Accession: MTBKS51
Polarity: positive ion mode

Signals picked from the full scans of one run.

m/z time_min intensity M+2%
186.960 0.04 4.7e1 -
186.958 0.12 5.5e1 -
145.930 0.21 3.5e1 -
145.934 0.30 3.7e1 -
158.004 0.41 7.8e1 -
186.961 0.46 3.9e1 -
130.968 0.53 6.8e1 -
130.011 0.53 3.5e1 -
145.931 0.65 3.5e1 -
158.962 0.67 1.0e2 -
112.112 0.67 3.6e1 -
146.166 0.69 1.3e2 -
151.038 0.71 1.0e2 -
265.930 0.71 8.7e1 -
105.965 0.71 8.0e1 -
100.025 0.71 5.3e1 -
105.003 0.71 4.2e1 -
263.933 0.72 1.3e2 -
128.021 0.72 1.3e2 -
182.964 0.72 1.1e2 -
114.989 0.72 1.0e2 -
151.952 0.72 1.0e2 -
125.989 0.72 8.6e1 -
198.941 0.72 8.1e1 -
267.928 0.72 6.5e1 -
225.987 0.72 5.6e1 -
224.905 0.72 5.4e1 -
133.000 0.72 5.0e1 -
123.040 0.72 5.0e1 -
107.962 0.72 4.3e1 -
202.971 0.72 4.1e1 -
312.904 0.72 3.6e1 -
200.975 0.73 1.1e2 -
153.951 0.73 5.9e1 -
123.043 0.73 5.0e1 -
126.940 0.73 4.9e1 -
255.939 0.73 4.2e1 -
264.931 0.73 3.8e1 -
133.098 0.75 1.5e2 -
712.635 0.77 1.5e2 -
546.719 0.77 1.4e2 -
223.025 0.77 8.9e1 -
462.757 0.77 8.1e1 -
1266.290 0.79 8.8e1 -
1268.308 0.79 8.1e1 -
925.505 0.80 7.4e1 -
139.917 0.84 1.3e2 -
131.057 0.84 7.6e1 -
104.357 0.85 1.3e2 -
105.113 0.85 1.1e2 -
104.403 0.85 8.0e1 -
642.957 0.85 5.0e1 -
120.066 0.85 4.7e1 -
102.055 0.86 1.1e2 -
113.073 0.87 3.6e1 -
115.087 0.89 4.5e1 -
249.033 0.89 4.4e1 -
404.998 0.89 3.9e1 -
117.074 0.92 1.3e2 -
203.152 0.92 8.3e1 -
163.062 0.93 1.4e2 -
1146.199 0.93 1.4e2 -
124.040 0.93 1.3e2 -
475.169 0.93 1.1e2 -
476.156 0.93 1.1e2 -
739.141 0.93 1.1e2 -
360.147 0.93 1.1e2 -
141.020 0.93 1.0e2 -
652.217 0.93 1.0e2 -
850.107 0.93 9.8e1 -
1184.162 0.93 9.1e1 -
133.061 0.93 8.4e1 -
157.014 0.93 7.4e1 -
115.041 0.93 6.9e1 -
225.017 0.93 6.2e1 -
129.019 0.93 5.8e1 -
1067.282 0.93 5.3e1 -
1186.155 0.93 4.8e1 -
418.150 0.93 4.4e1 -
145.052 0.94 1.4e2 -
842.043 0.94 1.3e2 -
177.041 0.94 1.0e2 -
337.085 0.94 9.0e1 -
744.071 0.94 8.9e1 -
189.040 0.94 7.4e1 -
265.013 0.94 7.0e1 -
143.036 0.94 5.2e1 -
157.016 0.94 4.5e1 -
524.042 0.94 4.2e1 -
683.120 0.95 4.3e1 -
335.067 0.95 3.9e1 -
613.140 0.96 1.0e2 -
495.006 0.96 8.7e1 -
859.088 0.96 7.7e1 -
264.019 0.96 5.8e1 -
613.148 0.96 9.1e1 -
277.030 0.97 1.3e2 -
778.050 0.98 9.4e1 34
571.872 0.98 3.7e1 -
118.086 0.99 1.4e2 -
